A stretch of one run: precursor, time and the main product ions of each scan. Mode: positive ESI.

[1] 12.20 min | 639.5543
137.007:24 153.004:16 171.013:62 172.011:15 389.284:17 407.297:43 408.298:17 601.482:63 602.489:11 639.558:100

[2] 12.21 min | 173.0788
117.046:8 130.045:8 130.061:36 133.975:11 169.954:5 173.080:100

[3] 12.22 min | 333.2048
159.117:7 171.015:8 240.266:13 242.282:6 275.032:6 308.808:7 328.992:6 330.731:6 331.215:17 333.201:100

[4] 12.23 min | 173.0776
101.086:3 116.052:6 130.061:32 158.094:10 173.077:100

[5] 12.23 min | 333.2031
113.074:10 117.953:11 137.132:7 206.073:8 211.051:7 240.268:10 315.091:6 328.001:6 331.147:8 333.206:100

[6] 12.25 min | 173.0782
85.043:6 107.084:6 130.059:27 131.065:3 132.081:5 149.936:4 173.080:100

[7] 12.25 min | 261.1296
100.034:12 129.098:19 198.954:14 204.201:11 230.040:16 244.118:11 246.158:12 256.889:11 259.118:13 261.130:100

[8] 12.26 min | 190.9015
84.046:69 108.907:63 114.097:57 125.072:100 170.110:82 172.066:43

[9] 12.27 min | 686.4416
121.013:30 137.008:22 153.004:22 171.013:55 391.307:37 407.301:19 643.584:30 683.594:15 684.617:22 686.441:100

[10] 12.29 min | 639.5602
137.009:22 153.003:31 155.018:20 171.014:100 264.268:25 389.288:19 407.297:100 601.492:51 602.492:24 639.556:87

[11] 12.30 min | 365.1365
105.071:13 141.999:6 170.015:6 185.124:6 199.061:5 281.181:6 305.173:6 323.109:9 363.180:11 365.139:100

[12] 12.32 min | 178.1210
78.983:8 101.004:60 119.014:10 119.051:7 132.081:13 136.090:13 138.105:8 149.082:10 153.931:7 178.124:100

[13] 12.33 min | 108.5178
98.955:100 99.062:41 106.019:76

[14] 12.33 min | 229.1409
109.991:5 117.095:4 119.976:7 149.066:5 155.122:5 162.995:4 163.967:4 189.112:6 211.128:4 229.140:100

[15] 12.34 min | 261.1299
93.069:8 107.086:9 129.126:9 142.089:8 147.139:18 168.980:8 177.944:8 189.051:7 243.876:7 261.129:100

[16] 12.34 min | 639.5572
137.009:26 153.001:20 155.018:19 171.014:96 172.017:12 310.311:12 407.302:36 601.486:57 602.488:12 639.555:100

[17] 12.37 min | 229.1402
107.062:2 119.973:5 153.980:3 163.965:2 169.058:3 187.987:4 188.122:3 211.124:4 211.168:2 229.141:100

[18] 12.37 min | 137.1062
79.021:100 137.106:17

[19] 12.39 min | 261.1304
99.087:17 118.085:17 130.127:15 144.080:15 161.095:15 192.947:15 227.059:17 228.048:16 232.949:19 261.131:100

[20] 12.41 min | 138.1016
79.021:100 109.079:9 119.958:8 138.099:67

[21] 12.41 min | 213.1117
84.043:9 129.050:10 130.086:9 143.084:9 145.079:10 170.191:14 172.094:13 184.065:15 211.206:14 213.111:100

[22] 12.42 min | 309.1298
136.040:11 156.012:9 182.913:11 200.059:11 232.112:20 291.138:18 307.157:14 307.182:29 307.274:10 309.130:100

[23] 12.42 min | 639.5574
137.008:11 155.018:24 171.014:55 194.995:11 197.010:15 407.305:38 408.303:10 601.482:45 602.490:16 639.555:100

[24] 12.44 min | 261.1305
111.104:7 133.099:12 147.138:8 149.064:9 152.122:8 177.102:8 179.106:15 192.964:15 259.155:8 261.130:100

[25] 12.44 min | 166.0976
107.061:6 109.075:8 117.043:5 124.086:51 124.937:7 125.088:13 136.082:5 150.068:6 154.990:7 166.099:100

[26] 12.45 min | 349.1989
172.795:9 223.127:11 232.091:11 275.044:9 306.818:8 307.188:9 315.266:9 347.180:51 347.241:13 349.195:100

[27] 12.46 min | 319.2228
129.063:8 151.094:13 172.803:10 184.891:8 194.242:11 261.129:9 269.881:9 301.173:11 317.119:7 319.225:100

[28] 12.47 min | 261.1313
95.061:11 125.034:10 148.123:10 199.056:10 206.117:9 214.066:13 218.167:13 245.062:9 256.875:10 261.128:100

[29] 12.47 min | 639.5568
153.003:12 171.014:46 172.014:12 213.007:11 389.296:11 405.293:12 407.296:46 601.488:66 602.484:16 639.552:100

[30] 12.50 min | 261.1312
129.128:10 148.142:12 153.071:11 156.962:10 158.965:10 201.015:11 214.011:12 218.040:10 246.903:10 261.129:100

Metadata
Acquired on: maXis
Run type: blank
Data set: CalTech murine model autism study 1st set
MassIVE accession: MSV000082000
